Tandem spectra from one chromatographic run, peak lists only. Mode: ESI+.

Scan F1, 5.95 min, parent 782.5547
600.5071 1051; 599.5049 2102; 185.0579 605; 184.0547 10000; 86.0321 720

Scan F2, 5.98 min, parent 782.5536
601.5155 410; 600.5061 1016; 599.5027 1851; 185.0578 564; 184.0547 10000; 86.0324 463

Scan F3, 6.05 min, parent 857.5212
857.5256 1803; 602.5137 755; 601.5182 3096; 597.4815 463; 577.5158 431; 576.5109 977; 575.5077 1791; 284.0064 747; 283.0057 10000

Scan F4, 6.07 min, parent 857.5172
857.5260 2428; 602.5190 1289; 601.5192 3784; 598.4823 403; 597.4869 1470; 577.5105 407; 576.5035 840; 575.5066 1159; 301.0197 403; 284.0106 546; 283.0076 10000; 265.2420 592

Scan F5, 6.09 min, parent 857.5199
857.5154 1895; 741.4625 402; 602.5198 1045; 601.5188 5049; 599.4926 643; 598.4834 406; 576.5026 1045; 575.4996 1270; 284.0084 745; 283.0076 10000

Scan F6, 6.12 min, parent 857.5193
857.5152 2393; 855.5253 429; 763.4233 882; 741.4423 423; 602.5199 1505; 601.5172 5386; 599.5018 876; 598.4805 670; 597.4870 1129; 577.5159 711; 576.5059 1164; 575.5054 2075; 537.4088 435; 285.0141 435; 284.0148 1070; 283.0079 10000; 265.2368 494; 263.2247 435

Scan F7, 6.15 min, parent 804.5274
763.4358 894; 747.4865 744; 746.4899 734; 745.4811 1472; 719.4683 1514; 717.4487 862; 623.4992 759; 622.4843 1410; 621.4861 4250; 600.5074 1343; 599.5096 3286; 575.4930 1080; 207.9814 832; 207.0033 775; 206.0016 10000; 184.0542 1891; 146.9606 1188; 120.9414 2861

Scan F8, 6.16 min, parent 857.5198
857.5275 2156; 763.4250 728; 741.4468 522; 602.5239 1344; 601.5181 4492; 599.4988 478; 597.4848 687; 575.4993 2233; 337.2627 616; 301.0175 402; 283.0073 10000; 263.2226 661; 184.0573 866

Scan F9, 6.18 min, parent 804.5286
804.5272 2072; 763.4344 840; 746.4760 746; 745.4877 1141; 720.4667 1326; 719.4661 1036; 717.4401 1058; 623.4992 1241; 622.4855 2372; 621.4823 4822; 599.5013 2913; 575.5016 1302; 207.9805 2133; 207.0097 685; 206.0010 10000; 184.0556 847; 146.9597 2544; 120.9424 1821

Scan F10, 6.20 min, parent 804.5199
804.5226 2406; 747.4909 1003; 745.4849 1206; 720.4667 1289; 719.4626 2469; 717.4507 1003; 623.4999 1079; 622.4935 1803; 621.4874 3999; 600.5107 819; 599.5054 2761; 575.5024 1854; 207.9810 1232; 207.0054 984; 206.0016 10000; 184.0537 1270; 146.9609 3149; 120.9426 2292

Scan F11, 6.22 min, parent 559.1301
559.1289 10000; 358.0601 255; 357.0630 327; 356.0610 224; 301.2011 468; 301.0477 481; 299.0543 277; 286.9935 316; 284.9981 167; 268.9896 220; 227.0238 160; 224.0479 237; 223.0501 356; 209.0107 165

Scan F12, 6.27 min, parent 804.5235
763.4246 1180; 747.5086 739; 745.4863 1104; 720.4843 769; 719.4594 3245; 623.5011 1508; 622.4968 1980; 621.4877 5615; 600.5171 823; 599.5075 2986; 575.5087 1074; 439.2303 898; 207.9820 1827; 207.0059 830; 206.0016 10000; 184.0528 929; 146.9609 3069; 120.9426 2720

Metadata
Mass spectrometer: impact HD
Study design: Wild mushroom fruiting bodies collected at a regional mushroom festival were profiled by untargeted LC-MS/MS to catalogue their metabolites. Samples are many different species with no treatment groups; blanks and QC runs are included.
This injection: run type: pooled QC
Study: Mount Pisgah Mushrooms 2019 Samples
Tags: Mushrooms, Mount Pisgah
